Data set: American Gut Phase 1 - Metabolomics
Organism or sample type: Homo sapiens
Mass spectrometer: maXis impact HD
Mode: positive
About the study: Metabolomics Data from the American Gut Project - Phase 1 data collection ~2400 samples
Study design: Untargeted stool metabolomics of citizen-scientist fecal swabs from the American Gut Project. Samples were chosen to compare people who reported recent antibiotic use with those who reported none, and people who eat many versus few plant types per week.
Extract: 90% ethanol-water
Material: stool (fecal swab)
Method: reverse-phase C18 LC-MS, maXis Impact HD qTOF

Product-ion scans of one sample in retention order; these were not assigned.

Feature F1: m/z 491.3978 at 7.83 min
81.0714:5.0, 98.9833:11.8, 143.0862:5.0, 230.2439:5.0, 239.2113:4.8, 249.1814:6.4, 297.2794:100.0, 298.2818:40.7, 311.2981:14.3, 318.9353:4.5, 321.1264:4.1, 340.3578:5.6, 343.7882:5.0, 358.2856:4.5, 362.3199:6.2, 377.1938:3.9, 389.2245:4.1, 399.3046:6.0, 431.3192:3.9, 473.3397:5.0, 488.3970:5.4, 489.3930:9.1

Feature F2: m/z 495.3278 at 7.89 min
87.0420:13.2, 89.0610:17.3, 98.1061:7.1, 98.9825:12.8, 107.0783:7.5, 117.0947:11.6, 127.1486:6.4, 175.1165:7.5, 177.1109:13.9, 196.0943:6.8, 197.1381:7.5, 198.9638:8.4, 267.2672:13.2, 273.1997:6.4, 311.2959:100.0, 312.2852:10.7, 327.1957:8.0, 337.3101:6.4, 374.2962:8.4, 390.3238:7.1, 493.2117:9.1, 495.3206:69.9

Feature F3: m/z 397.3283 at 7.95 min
86.0796:8.3, 86.1021:11.2, 109.0998:7.3, 121.1048:6.4, 132.1059:10.2, 153.0941:8.0, 155.1084:5.7, 225.1636:6.4, 231.2112:7.0, 235.0058:7.7, 237.2350:7.3, 265.2004:8.3, 311.2970:7.3, 331.2969:6.7, 338.0566:6.7, 393.3290:5.7, 397.3258:100.0

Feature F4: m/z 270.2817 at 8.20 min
81.0719:4.8, 95.0862:13.2, 98.1006:6.9, 196.0875:7.4, 203.8791:4.8, 224.2099:4.3, 270.2804:100.0

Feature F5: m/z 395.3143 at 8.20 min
99.0795:4.9, 121.0656:4.9, 123.1144:4.2, 137.0587:6.6, 141.0678:4.7, 181.0905:5.9, 191.1441:5.9, 201.0776:6.8, 252.1147:3.8, 259.2407:5.3, 283.1521:4.7, 285.1758:5.3, 287.2758:6.2, 328.3218:6.4, 350.2066:3.8, 376.2318:4.2, 379.3292:4.2, 380.2162:4.2, 393.2151:6.2, 393.2622:10.2, 393.2924:6.6, 395.3192:100.0

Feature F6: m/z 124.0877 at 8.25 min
123.0773:5.2, 123.0972:10.3, 124.0371:5.9, 124.0873:100.0

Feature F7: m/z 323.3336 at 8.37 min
98.9846:9.7, 201.0608:5.2, 281.7256:5.2, 284.2958:100.0, 285.3081:10.2, 321.3122:7.5

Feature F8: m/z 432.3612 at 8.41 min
81.0686:8.0, 95.0839:6.3, 98.9842:100.0, 116.9955:15.6, 123.1195:3.5, 133.1013:3.7, 135.0859:6.5, 137.0939:3.2, 151.0743:10.3, 152.0846:12.0, 164.0837:6.5, 165.1698:5.6, 167.0765:3.6, 191.1068:40.9, 192.1165:8.4, 198.9847:6.2, 210.9940:3.5, 217.1243:3.8, 228.9986:4.4, 405.9244:3.6, 414.3514:3.7, 432.3621:27.1

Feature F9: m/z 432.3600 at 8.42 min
85.0989:7.4, 98.9845:100.0, 116.9949:12.3, 152.0832:6.5, 158.0738:5.5, 164.0829:17.0, 165.0917:5.0, 167.0675:5.1, 189.0949:5.3, 190.1024:5.7, 191.1080:38.0, 192.0844:3.1, 192.1118:5.0, 203.1141:3.5, 213.0118:3.9, 267.1742:10.1, 325.3091:11.1, 351.1723:3.7, 414.3425:3.0, 415.3634:3.1, 430.2882:4.6, 432.3627:26.0

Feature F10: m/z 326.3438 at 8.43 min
81.0714:5.5, 97.1027:5.8, 141.0931:6.5, 159.1148:6.0, 175.0699:6.3, 227.1871:8.6, 238.8763:7.6, 265.1336:9.4, 269.2318:8.9, 284.2938:45.8, 285.0482:7.1, 285.2699:5.8, 285.2943:9.4, 287.7912:5.2, 301.8680:9.7, 310.3185:8.9, 324.3304:5.0, 326.3444:100.0

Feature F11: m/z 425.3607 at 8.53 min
86.0982:3.9, 87.0490:2.3, 87.1005:1.8, 99.1155:1.5, 109.0987:1.7, 141.0549:1.5, 167.0717:2.2, 177.1258:2.3, 177.1597:1.8, 197.0979:2.0, 203.1375:3.3, 217.1022:1.7, 241.1076:1.8, 250.0301:2.2, 270.1666:1.6, 289.2133:1.5, 339.1871:2.3, 379.3072:1.7, 407.2334:2.1, 408.3991:2.7, 423.2819:2.0, 425.3611:100.0

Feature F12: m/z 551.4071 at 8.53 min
119.0868:59.1, 142.0255:30.0, 145.1002:67.3, 159.1160:57.3, 165.1023:31.8, 168.1482:30.9, 171.1119:33.6, 177.1154:40.0, 191.1319:37.3, 198.1371:44.6, 201.1615:36.4, 222.1480:29.1, 255.1577:29.1, 279.1751:30.9, 282.2868:30.9, 299.3041:45.4, 309.9464:30.0, 311.2984:100.0, 508.5581:30.0, 524.4893:31.8, 533.4600:34.5, 548.5367:40.9

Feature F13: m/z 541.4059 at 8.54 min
87.0435:5.4, 89.0619:2.8, 142.0249:16.5, 163.0768:2.7, 197.1481:2.9, 199.1365:4.7, 225.0407:2.4, 256.2596:3.4, 281.2273:2.4, 282.2779:3.6, 283.2624:7.1, 283.2831:4.6, 289.1483:4.2, 373.1103:2.8, 516.3059:2.6, 520.5137:2.5, 538.1692:2.9, 538.3788:8.0, 538.5320:4.6, 538.8823:3.9, 539.5330:2.7, 541.4061:100.0

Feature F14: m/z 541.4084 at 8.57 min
87.0409:5.0, 107.0758:5.3, 117.0859:7.2, 142.0242:9.5, 157.1002:5.9, 186.1250:5.5, 195.1488:4.8, 197.2305:4.5, 202.1670:5.0, 213.9931:6.6, 215.1311:7.9, 253.1829:5.3, 256.2568:5.9, 281.2972:8.3, 282.0629:5.1, 283.2821:7.9, 374.1168:6.1, 377.3203:5.3, 538.3758:13.5, 538.8530:4.7, 539.4064:5.8, 541.4099:100.0

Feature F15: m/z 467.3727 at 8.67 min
98.9862:4.4, 122.0720:6.3, 147.1136:3.4, 155.0650:3.0, 177.1654:3.9, 203.0365:3.1, 215.1206:4.3, 223.1538:3.6, 225.0384:2.7, 225.0664:3.2, 227.0376:2.6, 251.1716:3.5, 266.1834:3.9, 267.1448:3.1, 287.0110:2.6, 300.0619:2.9, 349.2947:4.9, 379.3416:3.4, 407.3332:5.4, 419.4196:2.6, 465.2640:2.9, 467.3704:100.0

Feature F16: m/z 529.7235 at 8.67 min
84.9804:7.4, 87.0431:12.5, 101.0967:22.8, 108.0844:10.0, 115.0753:13.8, 117.0896:94.2, 118.0944:16.4, 137.1058:14.5, 146.1100:13.2, 166.1305:8.1, 175.1336:100.0, 176.0424:9.4, 204.1567:11.5, 233.1749:20.0, 235.1817:6.8, 291.2151:15.5, 339.3279:35.3, 350.2577:6.2, 465.3483:9.6, 483.3551:6.6, 527.3948:6.4, 527.4288:17.2

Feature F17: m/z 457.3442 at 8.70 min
83.0883:9.2, 127.0367:5.1, 173.0973:6.3, 188.0373:4.1, 242.2850:6.7, 261.2650:6.0, 262.1095:6.5, 305.3304:4.1, 401.2258:4.6, 441.3258:5.8, 454.3579:3.9, 454.4282:6.7, 454.8999:5.1, 455.3324:10.8, 457.3422:100.0

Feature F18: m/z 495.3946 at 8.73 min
98.9846:100.0, 116.9962:4.8, 125.0584:3.0, 128.0547:2.2, 133.0843:2.9, 157.1207:2.1, 267.1725:16.1, 268.1616:2.0, 268.1841:2.3, 285.1881:4.8, 329.3180:2.3, 435.3653:16.0, 436.3614:5.4, 437.3680:4.9, 457.3448:6.0

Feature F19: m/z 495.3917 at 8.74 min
98.9840:100.0, 99.1163:4.8, 116.9941:6.8, 135.0935:2.1, 267.1737:13.4, 435.3609:22.8, 436.3705:6.7, 457.3391:6.5

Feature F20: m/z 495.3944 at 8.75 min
80.9759:4.5, 85.1010:3.0, 98.9838:100.0, 105.0455:2.6, 116.9928:2.9, 170.0678:2.2, 222.2003:2.3, 266.1787:4.2, 267.1750:23.3, 268.1137:2.5, 268.1888:5.7, 279.1731:2.4, 291.3073:2.1, 309.1732:2.6, 406.3596:2.3, 435.3623:33.5, 436.3642:11.1, 457.2904:2.2, 457.3366:17.0, 458.3351:2.6, 480.3669:2.7, 493.2226:4.9

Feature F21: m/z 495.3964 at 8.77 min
80.9750:3.1, 85.0992:2.8, 87.0449:5.1, 98.9837:100.0, 99.0792:3.0, 116.9968:9.6, 135.1144:2.7, 155.0113:2.9, 212.0466:2.7, 212.2358:2.9, 221.1399:2.5, 233.1511:2.5, 247.0592:2.6, 267.1735:20.2, 294.1884:2.6, 435.3586:24.8, 436.3690:3.8, 437.3591:2.2, 457.3363:5.9, 465.3747:2.5, 475.3107:2.2, 492.5179:2.6

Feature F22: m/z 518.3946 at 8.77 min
84.0445:100.0, 86.0623:10.8, 98.9843:70.8, 116.9848:7.9, 133.1065:8.6, 175.1241:6.6, 197.1536:7.9, 206.1432:10.1, 240.0410:8.8, 267.1779:16.2, 283.2710:7.6, 423.3654:8.4, 428.2966:6.9, 435.3604:9.3, 436.3586:8.1, 439.3855:12.0, 439.4250:7.4, 479.3280:16.7, 500.2706:8.1, 515.3509:26.8, 515.4485:6.6, 516.3211:10.6

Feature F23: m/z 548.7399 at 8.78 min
87.0434:11.8, 89.0575:12.4, 99.0796:12.8, 115.0746:11.0, 117.0903:100.0, 118.0931:6.2, 135.0880:7.8, 137.1053:7.6, 146.1149:28.6, 147.1048:6.0, 157.1252:7.3, 175.1332:56.2, 176.1378:7.1, 198.9054:6.1, 233.1730:29.2, 255.7273:5.8, 292.2179:7.0, 349.2556:10.6, 461.8036:6.0, 545.3918:7.6, 545.8741:9.3, 546.4778:8.3

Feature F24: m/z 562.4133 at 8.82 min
81.0304:19.8, 87.0464:8.7, 117.0908:18.6, 124.0837:14.5, 157.0948:7.4, 186.1175:16.3, 199.9178:7.8, 213.1446:8.9, 228.8212:7.8, 244.1639:17.4, 282.2799:100.0, 283.2812:9.7, 299.3063:15.1, 309.3222:15.3, 310.3086:72.3, 311.3141:11.2, 327.3382:10.3, 559.3857:32.8, 559.4813:17.8, 560.3872:15.9, 560.4779:12.4, 562.4084:9.3

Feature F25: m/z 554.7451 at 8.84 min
88.9656:10.7, 101.0954:10.4, 117.0909:100.0, 118.0930:25.1, 124.0866:39.9, 130.0772:8.9, 133.0895:14.6, 163.1114:9.4, 173.1344:8.9, 175.1362:57.7, 178.1302:8.9, 186.1257:48.0, 215.1433:17.5, 233.1730:39.7, 234.1812:11.0, 235.1706:11.0, 244.1647:35.5, 277.1956:10.2, 291.2216:20.4, 389.2413:16.2, 487.3216:10.4, 521.4266:10.2

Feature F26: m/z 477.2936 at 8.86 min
98.9842:100.0, 116.9943:4.0, 267.1732:12.8, 268.1757:2.8, 365.1710:2.7, 435.3575:12.6, 436.3607:4.4

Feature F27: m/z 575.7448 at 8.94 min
81.0322:25.3, 99.0497:12.5, 117.0912:100.0, 118.0934:15.6, 135.1114:12.3, 146.1167:15.3, 175.1357:50.9, 176.1323:11.0, 186.1234:59.6, 215.1442:34.0, 233.1792:27.1, 243.0805:15.1, 244.1637:17.1, 273.1962:18.9, 291.2155:12.0, 349.2554:17.4, 391.3599:10.7, 477.3866:11.8, 541.4650:11.0, 559.4744:26.6, 573.3640:24.8, 573.4470:13.8

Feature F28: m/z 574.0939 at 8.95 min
115.0732:11.5, 117.0913:100.0, 135.1059:14.3, 138.0936:13.1, 146.1094:10.2, 175.1331:65.0, 187.1385:15.3, 199.1270:15.3, 204.1548:15.9, 215.1446:22.6, 233.1604:14.6, 233.1772:24.5, 233.2234:11.5, 273.1904:11.8, 291.2144:22.6, 293.2239:16.6, 349.2631:14.6, 389.2591:20.1, 429.2885:22.6, 560.4760:11.5, 571.4323:12.1, 572.0323:28.3

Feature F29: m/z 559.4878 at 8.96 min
84.0433:10.1, 87.0442:20.3, 124.0878:100.0, 175.1327:14.4, 177.1659:5.9, 222.1181:6.0, 223.0688:7.5, 249.1816:6.4, 266.2853:5.7, 279.2226:14.9, 281.2939:6.9, 282.2726:6.4, 291.2229:9.4, 310.3105:11.4, 383.3351:6.6, 420.3253:5.9, 461.3600:6.8, 515.2825:6.4, 541.8798:5.9, 556.4213:5.9, 557.2713:7.1, 557.4496:20.8

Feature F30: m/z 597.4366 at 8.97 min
84.0473:6.9, 87.0458:16.1, 117.0868:8.2, 145.1105:9.1, 161.1173:13.9, 175.1337:9.3, 182.9155:6.4, 196.0172:7.1, 207.0006:6.6, 211.9180:6.2, 220.8092:8.6, 233.1743:8.9, 251.1933:9.7, 279.1336:6.9, 310.3121:8.6, 331.1235:6.4, 354.0569:7.5, 400.2281:7.1, 574.3218:7.3, 594.4489:6.4, 594.5942:7.7, 597.4341:100.0

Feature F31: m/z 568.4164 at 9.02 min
117.0906:14.8, 175.1332:12.4, 233.1767:6.8, 281.2936:11.7, 282.2795:72.9, 283.2838:17.6, 284.2888:2.1, 299.3066:15.3, 300.3026:4.4, 309.3283:13.8, 310.3105:65.6, 311.3129:14.7, 312.3185:2.3, 327.3383:17.4, 328.3433:6.1, 565.5658:100.0, 566.5709:54.3

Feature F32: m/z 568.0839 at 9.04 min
87.0448:3.3, 117.0910:11.2, 146.1167:2.3, 175.1333:11.4, 233.1739:5.6, 281.2954:9.9, 282.2793:86.6, 283.2847:24.6, 284.2893:3.9, 299.3070:15.8, 300.3086:6.7, 309.3267:17.2, 310.3113:100.0, 311.3143:29.7, 312.3187:5.3, 327.3362:20.2, 328.3391:2.0, 565.5648:74.5, 566.5714:39.7

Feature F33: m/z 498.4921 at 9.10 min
87.0436:11.1, 95.0839:8.0, 98.9840:100.0, 99.9888:9.2, 127.9009:8.7, 228.2294:9.7, 238.2528:8.2, 267.1701:15.0, 270.2623:9.2, 270.2793:11.4, 435.3722:13.3, 435.9559:7.7, 436.3586:15.9, 437.3694:13.5, 457.3432:42.7, 458.3664:12.6, 480.4724:45.4, 481.3577:8.5, 481.4522:10.6, 481.4929:9.7, 495.5706:11.1, 498.4882:33.6

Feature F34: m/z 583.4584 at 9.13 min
107.0898:3.3, 117.0882:14.1, 139.0829:5.0, 146.1167:6.8, 175.1373:9.5, 245.9404:4.6, 274.9385:3.9, 280.1815:4.1, 283.2785:3.4, 284.2810:3.7, 312.2572:4.9, 354.3397:3.0, 445.2542:3.9, 467.2231:3.0, 538.4977:3.3, 557.9451:3.1, 558.0179:16.3, 559.0359:3.0, 580.5269:3.0, 581.2631:4.5, 581.4114:4.0, 583.4572:100.0

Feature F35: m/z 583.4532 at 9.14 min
95.0814:1.3, 101.0867:1.4, 111.1193:1.3, 117.0933:3.6, 137.1052:1.4, 175.1323:3.2, 228.8197:1.3, 233.1775:2.1, 244.1778:1.3, 282.2777:1.9, 342.2158:1.3, 465.4579:1.5, 558.0153:3.5, 562.4929:1.5, 580.2524:2.0, 580.3352:1.5, 580.3967:1.6, 580.5333:1.4, 581.4196:2.5, 581.4683:2.2, 581.9178:1.6, 583.4553:100.0

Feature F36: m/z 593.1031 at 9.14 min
87.0471:12.9, 98.9836:16.6, 99.0784:14.3, 117.0910:100.0, 135.0969:15.7, 146.1135:11.0, 175.1326:81.2, 176.1371:23.6, 186.1241:35.4, 190.0969:15.2, 215.1524:12.1, 233.1751:57.6, 310.3140:44.7, 311.3133:16.9, 355.0789:14.3, 366.2681:34.0, 374.2719:11.0, 429.2829:25.3, 487.3302:14.9, 590.4019:22.2, 590.4684:12.4, 591.4791:28.1

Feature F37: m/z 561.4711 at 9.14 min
75.9494:8.7, 124.0865:76.1, 125.0911:10.7, 133.0878:11.4, 135.1183:11.6, 137.1208:7.6, 251.1984:7.4, 281.2958:31.8, 282.2782:66.7, 283.2873:8.3, 299.3094:28.2, 301.2157:8.3, 309.3276:34.0, 310.3093:100.0, 327.3365:30.0, 367.3584:70.0, 368.3633:23.5, 387.2306:10.7, 515.3256:10.3, 558.4648:14.3, 559.3840:54.6, 559.4816:8.7

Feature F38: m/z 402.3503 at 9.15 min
85.1030:10.3, 109.1028:6.0, 124.0517:9.5, 136.0526:6.8, 137.0567:12.7, 138.0641:11.4, 149.1344:5.7, 162.9592:5.1, 163.0795:8.9, 166.1107:6.0, 177.0893:33.6, 191.1082:6.0, 192.1150:9.8, 207.1344:10.3, 236.0587:6.0, 335.2306:6.0, 355.1949:7.6, 384.3143:6.2, 385.3541:5.4, 400.2477:6.2, 400.3660:5.7, 402.3486:100.0

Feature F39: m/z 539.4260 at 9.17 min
87.0433:4.5, 101.0727:2.0, 106.8858:2.6, 109.1023:1.9, 177.1160:2.0, 198.9117:1.9, 207.1036:2.1, 219.1770:2.2, 263.2333:2.2, 268.2999:2.7, 281.3062:2.1, 282.2802:17.4, 283.2399:1.9, 283.2822:5.4, 284.2972:2.0, 303.0512:2.0, 311.2942:2.1, 315.3058:2.1, 519.3107:2.0, 523.4987:2.8, 537.5366:7.8, 539.4301:100.0

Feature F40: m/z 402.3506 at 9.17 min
87.0426:7.4, 108.0585:6.6, 111.1191:11.8, 136.0517:28.6, 137.0599:70.9, 138.0680:19.2, 149.0609:4.9, 163.0753:9.9, 177.0368:12.9, 177.0912:39.3, 231.1371:8.2, 246.8733:8.2, 268.1037:5.5, 276.2122:6.6, 337.1837:9.1, 357.2592:6.9, 358.2826:8.0, 385.2701:6.6, 400.2595:8.2, 400.3162:5.2, 400.3735:5.8, 402.3511:100.0

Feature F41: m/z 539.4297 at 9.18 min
87.0410:2.2, 177.1098:2.9, 186.1210:2.7, 199.9080:3.8, 225.0392:2.4, 231.1642:2.2, 256.2656:3.2, 281.3024:4.8, 282.2801:28.1, 283.2526:2.4, 295.2268:3.3, 299.3105:5.4, 304.2368:3.0, 372.1047:3.0, 386.1300:2.2, 435.3579:2.4, 536.4859:3.4, 536.5798:3.0, 537.2499:6.3, 537.3862:3.7, 537.5385:21.5, 539.4304:100.0

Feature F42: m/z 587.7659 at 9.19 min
87.0375:7.7, 108.0868:12.8, 115.0773:9.5, 117.0901:100.0, 137.1171:8.5, 146.1119:17.2, 147.1176:7.5, 151.0828:10.1, 158.1582:7.7, 171.9751:8.3, 175.1330:56.5, 176.1382:11.7, 204.1532:15.2, 205.1593:9.5, 233.1756:53.4, 248.2098:7.1, 314.9915:7.9, 411.9830:9.5, 465.4673:7.7, 558.0196:30.8, 584.4590:9.1, 586.0479:32.0

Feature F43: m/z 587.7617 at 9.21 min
101.0942:7.3, 108.0862:22.0, 117.0895:100.0, 118.0951:10.0, 119.0825:7.3, 146.1098:10.7, 152.0726:6.9, 159.1399:11.8, 175.1334:66.5, 177.1339:8.7, 204.1532:25.3, 227.1320:7.8, 233.1703:52.0, 302.2099:8.7, 308.1745:7.3, 348.2572:7.6, 475.9906:13.3, 558.0172:25.6, 584.3979:12.2, 585.0629:8.7, 585.4133:7.8, 586.0475:51.8

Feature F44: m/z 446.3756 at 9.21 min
83.0856:52.9, 97.1044:70.6, 98.9818:78.5, 107.0811:100.0, 117.0911:52.9, 121.0980:98.0, 139.0713:80.4, 151.0773:60.8, 165.0928:72.5, 185.1351:52.9, 189.0751:62.8, 190.0751:58.8, 193.0821:54.9, 205.1250:60.8, 213.1266:54.9, 219.2085:54.9, 285.2197:54.9, 313.2301:94.1, 341.1826:54.9, 399.2284:80.4, 399.3700:52.9, 446.3788:82.4

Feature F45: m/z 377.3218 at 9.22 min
81.0681:9.0, 82.0607:10.4, 83.0858:15.3, 88.0262:7.8, 97.0993:8.7, 107.0693:9.0, 109.1032:18.5, 119.0869:7.8, 125.1252:11.6, 157.1013:9.8, 160.1262:13.0, 177.1508:10.4, 182.1129:7.5, 185.1266:9.0, 197.0984:15.3, 226.1745:11.6, 227.2070:9.5, 237.1453:7.8, 251.1797:17.9, 264.1655:7.8, 297.2596:7.5, 377.3167:100.0

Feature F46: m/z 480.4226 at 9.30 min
83.0841:3.2, 98.9843:100.0, 109.1036:3.2, 116.9920:7.5, 119.0003:3.1, 152.9069:3.6, 161.1304:2.7, 226.2184:6.1, 231.8712:3.2, 267.1689:15.5, 268.1749:8.0, 311.1333:7.2, 312.1442:3.9, 335.2383:3.7, 358.2282:2.9, 410.4796:2.5, 433.3660:4.4, 435.3667:13.1, 436.3710:9.4, 437.3624:3.9, 478.3864:3.4, 478.4963:3.4

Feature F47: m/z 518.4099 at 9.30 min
84.0447:100.0, 85.0456:12.0, 87.0534:8.3, 98.9829:71.7, 99.1154:8.0, 116.9921:17.3, 130.0923:8.3, 165.1307:8.0, 183.1405:8.3, 231.1622:11.3, 235.1638:10.0, 267.1719:29.7, 268.1760:8.3, 311.2958:8.7, 428.2943:11.0, 435.3589:54.0, 436.3864:10.0, 479.3216:13.0, 490.2979:9.3, 515.3539:57.3, 516.2832:11.0, 516.3558:61.3

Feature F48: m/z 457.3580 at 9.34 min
151.1436:25.0, 157.0863:41.7, 179.1101:34.4, 189.0399:24.0, 189.1068:24.0, 191.1067:27.1, 205.0569:38.5, 205.0900:18.8, 227.0759:22.9, 257.1069:35.4, 289.1398:24.0, 290.1503:18.8, 291.8281:22.9, 307.3026:26.0, 314.0877:19.8, 321.3554:21.9, 353.2519:26.0, 447.7804:26.0, 451.7332:25.0, 454.3275:17.7, 455.3354:100.0, 455.3900:27.1

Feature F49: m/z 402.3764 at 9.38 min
83.0880:8.6, 95.0824:5.8, 100.0743:4.5, 107.0835:8.8, 143.1076:5.5, 147.1138:4.3, 161.1300:10.1, 180.1521:5.5, 191.1751:4.9, 202.1653:4.7, 251.1753:7.8, 260.2390:6.0, 277.2808:4.5, 369.3465:7.6, 399.3107:4.1, 400.2437:7.4, 400.3120:3.7, 400.3634:4.5, 402.3762:100.0

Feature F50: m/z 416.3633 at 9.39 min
99.1152:3.1, 105.0713:2.5, 120.0900:2.4, 150.0669:11.2, 150.0961:2.8, 151.0750:49.4, 152.0791:7.1, 161.0692:3.3, 161.0931:3.2, 165.0967:2.7, 175.1379:3.3, 177.0903:22.6, 177.1600:2.7, 183.2109:2.5, 187.1138:4.2, 191.1086:14.8, 192.1171:2.8, 205.1276:4.4, 219.1443:3.4, 399.2782:2.9, 414.3732:5.8, 416.3629:100.0

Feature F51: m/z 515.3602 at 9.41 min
84.0458:41.1, 85.0530:13.4, 98.9837:77.5, 137.1325:9.3, 176.9599:16.3, 240.2635:10.6, 242.2477:19.9, 252.2736:22.7, 256.2619:9.0, 267.1734:19.1, 270.2771:29.2, 274.2757:9.8, 301.1466:9.3, 416.3577:9.8, 431.3468:8.8, 435.3539:12.9, 494.4407:8.8, 494.4956:65.9, 495.4930:34.9, 512.5074:69.2, 513.5060:57.1, 515.3579:100.0

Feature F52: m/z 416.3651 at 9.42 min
119.0808:1.9, 123.0777:3.8, 134.0712:1.3, 135.0793:2.2, 150.0697:8.6, 151.0746:47.9, 152.0826:14.1, 153.0784:2.5, 162.0679:1.7, 165.0876:1.9, 177.0909:5.8, 178.0986:2.5, 187.1100:1.7, 191.1079:14.1, 192.1172:1.8, 205.1222:2.7, 206.1373:1.6, 207.1063:1.4, 219.1352:2.1, 233.1545:1.3, 373.3125:1.3, 416.3652:100.0

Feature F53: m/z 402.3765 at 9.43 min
87.0428:8.7, 97.0997:8.2, 123.1178:9.5, 131.0851:7.6, 168.0568:9.3, 206.2023:6.0, 244.2141:7.6, 246.2265:5.5, 251.2174:6.3, 310.3494:4.9, 340.3631:5.7, 360.3624:5.5, 385.2098:6.3, 400.2622:6.5, 402.3715:100.0

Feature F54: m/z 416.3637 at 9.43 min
87.0549:4.0, 119.0831:7.0, 141.1658:3.2, 150.0686:12.3, 151.0761:85.0, 152.0788:13.0, 157.0317:3.0, 164.0793:3.3, 177.0962:16.9, 177.1519:4.6, 191.1054:16.3, 205.1228:8.4, 253.8523:4.9, 312.2484:3.7, 322.2222:3.6, 331.1566:4.1, 332.2144:3.6, 359.1825:4.7, 414.2275:3.6, 414.2804:4.0, 414.3949:5.4, 416.3648:100.0

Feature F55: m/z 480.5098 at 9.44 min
83.0842:3.7, 87.0447:3.9, 98.9845:61.5, 114.1427:5.6, 116.9941:8.6, 132.8784:5.5, 133.0839:3.5, 256.2653:9.3, 267.1735:9.4, 268.1707:5.2, 269.1758:3.8, 283.1756:5.2, 284.2951:6.0, 311.1326:7.0, 313.0643:3.5, 422.2445:3.7, 435.3600:8.7, 436.3643:9.5, 462.4657:3.7, 464.3762:3.9, 478.3072:4.1, 480.5164:100.0

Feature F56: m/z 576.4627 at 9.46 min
81.0301:10.5, 83.0873:7.9, 87.0370:7.1, 111.0402:6.2, 152.0813:6.9, 165.0895:5.6, 175.1359:6.5, 243.0747:6.5, 243.2898:8.3, 287.1882:6.2, 292.2050:6.0, 311.1362:5.4, 375.2161:6.2, 431.4077:8.5, 517.4243:8.1, 529.2413:8.3, 548.0445:7.1, 573.0262:5.4, 573.3508:9.7, 574.3699:9.9, 574.4282:6.0, 576.4558:100.0

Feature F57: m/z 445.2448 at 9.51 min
83.0840:8.9, 91.0577:9.9, 97.0966:9.6, 151.0795:8.3, 165.0821:6.9, 175.0759:10.2, 181.0765:10.2, 192.0439:9.2, 276.2059:9.6, 311.0803:8.9, 330.8549:10.6, 342.1950:7.3, 359.0295:15.8, 360.0628:9.2, 396.0081:7.9, 399.2435:29.1, 407.3318:10.6, 427.3536:10.9, 431.1056:11.9, 443.2116:8.6, 443.3342:68.0, 445.2440:100.0

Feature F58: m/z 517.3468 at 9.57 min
84.0435:32.6, 84.0813:7.0, 87.0574:7.0, 90.9754:6.6, 98.9828:20.0, 116.9929:6.3, 124.9460:11.3, 165.1291:10.3, 207.1839:6.6, 285.1795:6.3, 379.3190:9.6, 435.3553:11.3, 436.3603:9.4, 469.3555:6.3, 471.3168:5.9, 479.3143:16.4, 498.7076:12.0, 514.4971:7.3, 515.2568:7.7, 515.3184:57.5, 515.3569:100.0, 517.3401:17.1

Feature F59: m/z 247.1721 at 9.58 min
124.0870:100.0, 125.0896:11.1, 148.0854:4.6, 165.1167:8.7, 185.0818:6.5

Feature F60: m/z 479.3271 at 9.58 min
91.0412:4.0, 98.9836:100.0, 99.1160:4.1, 116.9744:4.1, 119.0604:3.3, 124.9349:6.2, 126.1442:3.7, 151.1525:4.1, 161.1317:2.9, 256.2644:3.6, 267.1709:28.8, 306.2260:3.7, 310.3131:2.7, 311.1431:4.6, 361.1657:2.9, 431.3494:4.2, 435.3617:17.5, 436.3644:5.2, 437.3544:5.4, 477.2776:6.4, 477.3472:3.0, 479.3276:42.1

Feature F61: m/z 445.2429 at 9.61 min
121.0287:5.9, 129.1287:3.9, 139.0736:5.2, 155.1022:5.6, 184.2104:4.3, 191.1089:6.1, 193.0904:8.2, 194.0050:4.3, 203.1434:7.0, 240.2317:5.6, 345.1883:3.5, 346.1727:4.5, 372.2477:7.8, 385.3418:3.7, 399.2590:4.5, 401.2537:3.3, 425.8823:6.5, 443.1617:4.5, 443.2958:19.7, 443.3335:24.3, 443.4520:4.1, 445.2419:100.0

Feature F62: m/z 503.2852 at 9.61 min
168.0744:3.6, 173.1333:4.5, 201.0732:4.5, 273.1595:3.6, 287.1644:4.3, 341.0742:3.8, 377.2726:5.9, 459.3363:4.7, 500.4140:4.2, 501.3307:6.6, 501.3622:11.6, 501.4961:4.8, 503.2850:100.0

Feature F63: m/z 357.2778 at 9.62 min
79.0541:10.9, 95.0909:6.4, 107.0832:8.8, 109.0992:6.7, 110.1029:8.8, 115.0496:7.9, 133.1027:17.6, 161.0821:14.8, 181.0813:6.7, 185.1349:11.2, 215.1854:6.7, 216.1809:13.0, 217.1596:9.1, 221.1510:11.8, 229.2034:10.0, 235.1632:6.7, 257.2196:9.1, 284.2103:8.2, 293.1937:7.9, 355.2064:12.1, 355.2701:7.0, 357.2764:100.0
